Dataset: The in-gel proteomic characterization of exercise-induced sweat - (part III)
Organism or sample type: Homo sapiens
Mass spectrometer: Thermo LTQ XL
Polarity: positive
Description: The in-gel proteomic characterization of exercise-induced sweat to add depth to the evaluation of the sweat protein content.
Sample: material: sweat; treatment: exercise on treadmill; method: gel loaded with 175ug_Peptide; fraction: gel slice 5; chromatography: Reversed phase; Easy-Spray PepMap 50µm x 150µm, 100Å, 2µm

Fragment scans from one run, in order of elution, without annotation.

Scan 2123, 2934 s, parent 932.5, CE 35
M/Z = 521.2,741.5,758.5,884.5,888.7,896.3,902.5,913.6,914.5,915.5
Relative intensity = 10.51,18.04,12.87,12.11,26.10,11.91,34.28,21.56,100.00,37.94

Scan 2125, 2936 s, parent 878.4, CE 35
M/Z = 551.4,761.4,765.3,779.3,833.5,843.4,850.5,860.0,860.7,861.6
Relative intensity = 12.52,20.13,68.99,15.83,21.35,19.62,67.53,41.50,93.07,100.00

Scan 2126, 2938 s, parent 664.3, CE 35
M/Z = 365.3,550.1,551.3,619.4,628.5,629.4,636.3,645.8,646.7,647.5
Relative intensity = 7.79,10.39,30.81,26.10,12.08,20.65,59.23,61.77,90.92,100.00

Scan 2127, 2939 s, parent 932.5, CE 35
M/Z = 741.4,758.4,884.4,888.5,896.2,897.3,902.6,913.8,914.5,915.4
Relative intensity = 14.26,17.97,13.37,30.86,16.37,13.78,45.21,36.72,100.00,58.15

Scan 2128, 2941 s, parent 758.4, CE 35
M/Z = 480.2,643.9,673.4,696.3,698.5,714.4,722.1,723.3,740.2,741.4
Relative intensity = 8.37,8.19,10.41,9.43,21.42,25.98,13.96,10.00,100.00,54.98

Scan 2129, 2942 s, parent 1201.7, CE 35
M/Z = 758.6,940.6,951.3,1045.6,1141.8,1157.7,1166.7,1171.7,1183.7,1184.8
Relative intensity = 21.44,23.23,21.62,33.67,34.55,44.36,19.92,32.15,100.00,49.66

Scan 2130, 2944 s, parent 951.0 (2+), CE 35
M/Z = 758.5,827.8,836.5,837.2,856.5,914.8,932.7,933.9,1045.7,1201.9
Relative intensity = 25.76,20.87,69.78,35.50,46.53,20.12,100.00,38.79,72.90,44.90

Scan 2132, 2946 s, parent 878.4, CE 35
M/Z = 551.3,761.5,765.4,779.6,833.5,843.5,850.5,859.6,860.4,861.4
Relative intensity = 10.49,14.25,58.40,10.82,18.51,14.42,63.04,18.70,81.20,100.00

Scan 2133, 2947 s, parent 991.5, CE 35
M/Z = 860.4,877.6,878.6,892.5,946.5,956.5,963.6,972.7,973.6,974.5
Relative intensity = 25.12,19.29,95.07,36.13,23.01,19.40,79.88,43.75,97.80,100.00

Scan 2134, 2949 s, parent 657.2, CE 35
M/Z = 204.1,274.1,366.1,543.0,563.0,620.9,637.1,638.5,639.1,640.1
Relative intensity = 38.04,17.96,100.00,17.31,21.77,28.52,26.32,63.92,66.60,32.84

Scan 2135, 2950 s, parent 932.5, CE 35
M/Z = 741.5,758.6,817.8,884.6,888.5,895.9,902.5,913.6,914.5,915.6
Relative intensity = 16.42,10.92,10.39,11.22,23.94,9.55,35.79,17.74,100.00,38.96

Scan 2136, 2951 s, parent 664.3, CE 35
M/Z = 347.2,551.3,619.5,628.0,629.4,636.3,643.9,645.4,646.3,647.4
Relative intensity = 9.75,26.27,20.47,11.16,12.65,43.48,7.45,18.57,90.48,100.00
